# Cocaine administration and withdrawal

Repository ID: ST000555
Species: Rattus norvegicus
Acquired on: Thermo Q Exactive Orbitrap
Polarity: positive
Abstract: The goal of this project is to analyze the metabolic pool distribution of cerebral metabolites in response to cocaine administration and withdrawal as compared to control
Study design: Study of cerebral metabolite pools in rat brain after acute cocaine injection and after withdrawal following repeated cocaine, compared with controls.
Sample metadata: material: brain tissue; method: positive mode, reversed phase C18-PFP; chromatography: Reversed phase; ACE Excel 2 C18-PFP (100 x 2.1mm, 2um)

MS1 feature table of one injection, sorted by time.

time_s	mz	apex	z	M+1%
178	588.9	4.5e4	-	-
178	622.0	4.3e4	-	-
178	887.1	4.1e4	-	-
178	603.1	3.9e4	-	-
178	615.0	3.9e4	-	-
178	612.1	3.8e4	-	-
178	830.4	3.8e4	-	-
178	943.0	3.8e4	1	70
178	882.8	3.6e4	1	57
178	914.8	3.4e4	-	-
178	500.1	3.3e4	-	-
178	791.6	3.3e4	-	-
178	890.7	3.3e4	-	-
178	893.1	3.1e4	-	-
178	612.8	1.3e5	-	-
178	810.7	1.2e5	-	-
178	686.9	1.2e5	-	-
178	816.6	1.0e5	-	-
178	639.9	8.1e4	-	-
178	672.1	5.8e4	-	-
178	686.0	5.1e4	-	-
178	656.2	4.9e4	-	-
178	930.5	4.3e4	1	82
178	886.8	4.0e4	-	-
178	870.1	3.8e4	-	-
178	635.2	3.6e4	-	-
178	806.2	3.5e4	-	-
178	871.3	3.4e4	-	-
178	868.2	3.4e4	-	-
178	652.8	3.3e4	-	-
178	984.1	3.1e4	-	-
178	912.3	2.8e4	-	-
179	733.0	8.4e4	-	-
179	695.9	8.3e4	-	-
179	653.8	5.3e4	-	-
179	233.3	5.1e4	-	-
179	615.9	5.0e4	-	-
179	788.1	4.3e4	-	-
179	707.7	4.2e4	-	-
179	690.1	4.1e4	-	-
179	886.3	3.9e4	-	-
179	725.4	3.9e4	-	-
179	916.0	3.6e4	-	-
179	837.0	3.3e4	-	-
179	869.5	3.2e4	-	-
179	735.9	3.1e4	-	-
179	632.7	9.9e4	-	-
179	651.5	7.6e4	-	-
179	757.8	6.0e4	-	-
179	684.7	5.0e4	-	-
179	693.6	3.2e4	-	-
179	826.2	3.2e4	-	-
179	643.2	2.9e4	-	-
179	592.5	1.1e5	1	34
179	800.5	9.6e4	1	55
179	813.3	8.0e4	1	83
179	695.6	7.2e4	-	-
179	607.1	6.3e4	-	-
179	593.0	5.9e4	-	-
179	904.7	4.1e4	-	-
179	689.5	4.0e4	-	-
179	644.1	3.9e4	-	-
179	605.6	3.7e4	-	-
179	630.4	3.3e4	-	-
179	746.5	3.0e4	-	-
179	917.3	3.0e4	-	-
179	894.7	2.7e4	-	-
180	696.3	8.9e4	-	-
180	608.8	5.3e4	-	-
180	698.4	4.0e4	-	-
180	809.8	3.5e4	-	-
180	649.6	3.2e4	-	-
180	924.9	2.8e4	-	-
180	869.1	2.7e4	-	-
180	607.5	5.7e4	-	-
180	739.6	5.6e4	-	-
180	210.0	5.4e4	-	-
180	747.3	5.3e4	-	-
180	841.5	4.3e4	-	-
180	559.2	4.3e4	-	-
180	789.1	4.2e4	-	-
180	662.8	3.0e4	-	-
181	650.9	9.7e4	-	-
181	583.7	8.1e4	-	-
181	637.3	7.9e4	-	-
181	787.1	7.1e4	-	-
181	638.9	6.0e4	-	-
181	631.0	4.6e4	1	61
181	985.3	4.4e4	-	-
181	625.7	4.2e4	1	59
181	716.6	4.1e4	-	-
181	801.8	3.7e4	-	-
181	602.4	3.7e4	-	-
181	262.1	3.2e4	-	-
181	717.8	3.1e4	-	-
181	516.4	2.9e4	-	-
181	843.8	2.7e4	-	-
181	859.7	2.7e4	-	-
181	279.2	9.4e4	-	-
181	583.3	9.0e4	-	-
